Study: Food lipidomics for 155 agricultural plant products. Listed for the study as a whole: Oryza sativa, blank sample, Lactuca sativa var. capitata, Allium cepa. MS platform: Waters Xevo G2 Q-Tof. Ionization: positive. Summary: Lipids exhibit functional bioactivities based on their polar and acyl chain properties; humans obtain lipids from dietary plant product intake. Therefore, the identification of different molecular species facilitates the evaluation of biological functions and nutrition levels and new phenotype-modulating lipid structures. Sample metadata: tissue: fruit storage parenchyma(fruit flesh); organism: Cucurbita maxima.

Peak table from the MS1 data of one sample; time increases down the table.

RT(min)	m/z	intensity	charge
7.08	699.587	6.1e2	-
7.08	818.613	5.8e2	-
7.08	689.476	5.5e2	-
7.08	573.489	3.8e2	-
7.08	841.672	3.8e2	-
7.08	671.472	3.0e2	-
7.08	871.593	2.8e2	-
7.09	698.587	8.3e2	-
7.09	826.667	7.7e2	1
7.09	694.445	4.6e2	-
7.09	889.777	3.7e2	-
7.09	169.133	3.5e2	-
7.09	778.641	3.3e2	-
7.10	758.567	7.2e2	-
7.10	928.730	5.8e2	-
7.10	714.504	5.1e2	-
7.10	942.752	5.1e2	-
7.10	883.688	4.1e2	-
7.11	712.473	7.8e2	-
7.11	188.962	7.2e2	-
7.11	693.437	6.0e2	-
7.11	575.510	3.0e2	-
7.13	794.605	1.0e3	-
7.13	147.930	9.0e2	-
7.13	756.552	6.2e2	-
7.13	891.549	5.8e2	-
7.13	894.763	5.6e2	-
7.13	905.740	4.8e2	1
7.13	808.647	4.5e2	-
7.13	947.777	2.9e2	-
7.16	861.559	7.9e2	-
7.16	671.461	5.1e2	-
7.16	198.158	3.6e2	-
7.16	979.790	3.5e2	-
7.16	713.487	3.1e2	-
7.16	811.645	2.6e2	-
7.17	758.556	8.9e2	-
7.17	710.475	8.6e2	1
7.17	946.739	6.3e2	1
7.17	978.771	6.1e2	-
7.17	964.764	5.8e2	-
7.17	777.619	3.4e2	-
7.17	849.645	3.2e2	-
7.19	896.645	8.2e2	-
7.19	392.295	4.6e2	-
7.19	1038.824	3.7e2	-
7.19	962.741	2.7e2	-
7.20	573.480	9.2e2	-
7.20	756.567	4.1e2	-
7.20	534.422	3.8e2	-
7.20	1037.828	2.6e2	-
7.21	693.466	5.0e2	-
7.21	1466.993	4.4e2	-
7.21	760.599	3.1e2	-
7.22	795.624	8.6e2	-
7.22	778.631	7.6e2	-
7.23	757.553	5.1e2	-
7.23	338.339	4.6e2	-
7.23	549.411	4.2e2	-
7.23	736.675	3.7e2	-
7.23	207.154	3.5e2	-
7.25	841.693	5.7e2	-
7.25	841.728	4.9e2	-
7.25	1050.864	3.9e2	-
7.26	391.283	1.1e3	-
7.26	761.622	8.5e2	1
7.26	690.501	7.6e2	-
7.26	1465.987	3.2e2	-
7.26	752.680	3.2e2	-
7.27	761.612	7.0e2	1
7.27	711.501	4.4e2	-
7.27	1251.988	3.7e2	-
7.27	882.735	3.4e2	-
7.28	573.490	5.2e2	-
7.28	671.453	3.9e2	-
7.28	147.936	3.1e2	-
7.28	759.592	2.4e2	-
7.29	760.581	4.4e2	-
7.29	171.150	4.2e2	-
7.30	1253.517	8.3e2	1
7.30	794.614	6.1e2	-
7.30	1252.010	5.1e2	-
7.30	756.549	4.8e2	-
7.30	936.768	3.1e2	-
7.30	805.648	3.0e2	-
7.30	806.662	2.6e2	-
7.31	279.158	5.1e2	-
7.31	693.436	4.1e2	-
7.32	689.458	4.9e2	-
7.33	567.421	8.1e2	-
7.33	847.663	2.6e2	-
7.33	902.773	2.5e2	-
7.34	541.486	8.7e2	-
7.34	691.503	2.6e2	-
7.35	890.713	3.6e2	-
7.35	694.442	3.6e2	-
7.35	839.651	3.2e2	-
7.35	539.455	3.1e2	-
7.35	199.171	2.6e2	-
7.36	616.567	4.2e2	-
